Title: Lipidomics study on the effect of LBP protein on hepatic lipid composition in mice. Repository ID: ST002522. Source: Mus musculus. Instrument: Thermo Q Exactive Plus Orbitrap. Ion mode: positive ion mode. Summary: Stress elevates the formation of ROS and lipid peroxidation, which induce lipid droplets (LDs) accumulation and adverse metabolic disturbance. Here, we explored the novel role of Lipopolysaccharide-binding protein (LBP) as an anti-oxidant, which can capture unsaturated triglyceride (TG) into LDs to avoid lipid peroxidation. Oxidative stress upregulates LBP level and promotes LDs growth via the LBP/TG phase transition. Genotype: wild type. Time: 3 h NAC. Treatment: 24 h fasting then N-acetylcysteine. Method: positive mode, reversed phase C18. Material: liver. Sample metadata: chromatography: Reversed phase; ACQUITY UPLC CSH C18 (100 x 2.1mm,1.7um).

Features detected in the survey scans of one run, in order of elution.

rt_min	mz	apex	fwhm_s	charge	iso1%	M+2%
8.73	202.1486	8.4e6	5	-	-	-
8.73	872.5637	8.3e6	5	-	-	-
8.73	749.5316	7.0e6	5	1	35	-
8.73	202.3932	6.7e6	5	-	-	-
8.73	202.3992	4.2e6	6	-	-	-
8.73	928.5890	2.8e6	4	-	-	-
8.74	766.5592	1.4e7	4	1	55	-
8.74	649.5180	9.9e6	5	1	39	-
8.74	1677.0915	4.6e6	4	1	98	-
8.76	540.5340	1.5e7	6	1	38	-
8.76	603.5340	1.4e7	5	1	49	-
8.77	863.5627	8.6e6	5	1	44	-
8.77	770.5681	2.9e6	5	-	-	-
8.77	1645.1232	2.8e6	8	1	91	-
8.79	898.5784	2.4e6	8	-	-	-
8.82	301.2297	9.2e6	13	-	-	-
8.82	759.4663	5.4e6	7	-	-	-
8.82	757.2262	1.8e6	4	-	-	-
8.84	379.0269	3.2e6	6	-	-	-
8.84	379.2777	2.9e6	6	-	-	-
8.84	1571.1035	1.9e6	7	-	-	-
8.84	780.5489	7.7e6	9	1	53	-
8.84	758.9484	6.8e6	11	-	-	-
8.84	759.6745	5.1e6	9	-	-	-
8.86	705.5890	1.5e7	6	1	45	-
8.88	680.5236	1.3e7	6	1	48	-
8.88	700.5716	1.1e7	5	1	44	-
8.88	1578.1436	8.0e6	4	1	99	-
8.88	1593.1618	5.4e6	6	-	-	-
8.88	205.1433	1.4e6	5	-	-	-
8.90	848.5631	6.7e6	6	1	56	-
8.90	816.5475	6.0e6	5	1	45	-
8.90	1605.1615	2.4e6	4	-	-	-
8.92	690.5060	6.7e6	7	1	32	-
8.94	1193.8030	3.0e6	5	-	-	-
8.94	795.5694	2.1e6	6	-	-	-
8.95	1504.0325	5.3e6	5	1	81	-
8.95	846.5997	4.4e6	9	1	74	-
8.95	1530.0482	3.7e6	11	1	111	-
8.95	1552.0517	2.9e6	5	1	88	-
8.97	762.5032	3.7e6	8	1	36	-
8.99	1222.8474	4.3e6	7	-	-	-
8.99	430.3795	3.4e6	4	-	-	-
8.99	704.5785	2.5e6	18	-	-	-
9.00	813.5452	1.3e7	18	-	-	-
9.00	874.5781	6.7e6	5	1	44	-
9.02	778.5365	1.1e7	6	1	55	-
9.02	1578.0657	2.6e6	10	-	-	-
9.02	1528.1230	1.4e6	11	-	-	-
9.04	603.5343	1.0e7	6	1	39	-
9.04	744.5546	9.6e6	6	1	52	-
9.04	889.5770	4.7e6	7	1	52	-
9.04	1562.1111	3.7e6	4	1	73	-
9.04	930.6052	2.4e6	6	-	-	-
9.04	1546.0756	1.7e6	5	-	-	-
9.04	1554.0524	1.6e6	8	-	-	-
9.04	776.5503	1.6e6	4	-	-	-
9.06	625.5186	1.5e7	7	1	43	-
9.06	1574.1119	1.2e7	7	1	89	64
9.06	629.5497	1.0e7	6	1	36	-
9.06	580.4923	3.9e6	7	1	35	-
9.06	301.2225	2.8e6	19	-	-	-
9.06	867.6565	2.5e6	4	-	-	-
9.06	1655.1083	2.3e6	4	-	-	-
9.06	1590.1440	1.5e6	9	1	134	-
9.08	202.1425	5.3e6	8	-	-	-
9.08	1616.1590	3.7e6	4	1	119	70
9.08	202.1486	3.3e6	7	-	-	-
9.08	202.3935	2.9e6	8	-	-	-
9.08	830.5657	2.2e6	7	-	-	-
9.08	1556.0640	2.0e6	7	1	97	107
9.10	1592.1602	1.0e7	5	1	100	60
9.10	337.2725	3.5e6	8	-	-	-
9.10	556.5288	2.9e6	12	-	-	-
9.10	202.3991	1.6e6	8	-	-	-
9.11	784.6515	5.0e6	7	-	-	-
9.11	784.5150	4.7e6	6	-	-	-
9.11	785.5017	4.0e6	4	-	-	-
9.11	752.6060	3.6e6	6	-	-	-
9.11	639.4977	2.3e6	5	-	-	-
9.13	1456.0331	6.1e6	5	1	92	-
9.13	860.6142	2.7e6	7	-	-	-
9.13	817.6404	2.0e6	7	1	61	-
9.13	1515.0594	1.2e6	5	-	-	-
9.15	1464.0372	1.4e7	5	1	85	44
9.15	918.6050	7.1e6	7	1	72	-
9.15	1474.0828	5.9e6	6	1	86	41
9.15	770.5691	4.7e6	4	1	47	-
9.15	692.5587	4.4e6	7	1	41	-
9.15	641.5497	3.5e6	5	-	-	-
9.15	678.5072	2.7e6	5	-	-	-
9.15	1462.0763	2.1e6	7	-	-	-
9.15	369.3506	1.7e6	16	-	-	-
9.17	793.5914	5.9e6	9	-	-	-
9.17	738.5034	5.4e6	6	-	-	-
9.17	682.5399	3.1e6	5	-	-	-
9.17	589.4818	3.1e6	6	-	-	-
9.17	901.5792	2.3e6	6	-	-	-
9.17	1529.0535	1.6e6	5	-	-	-
9.18	1512.0968	9.0e6	5	1	94	48
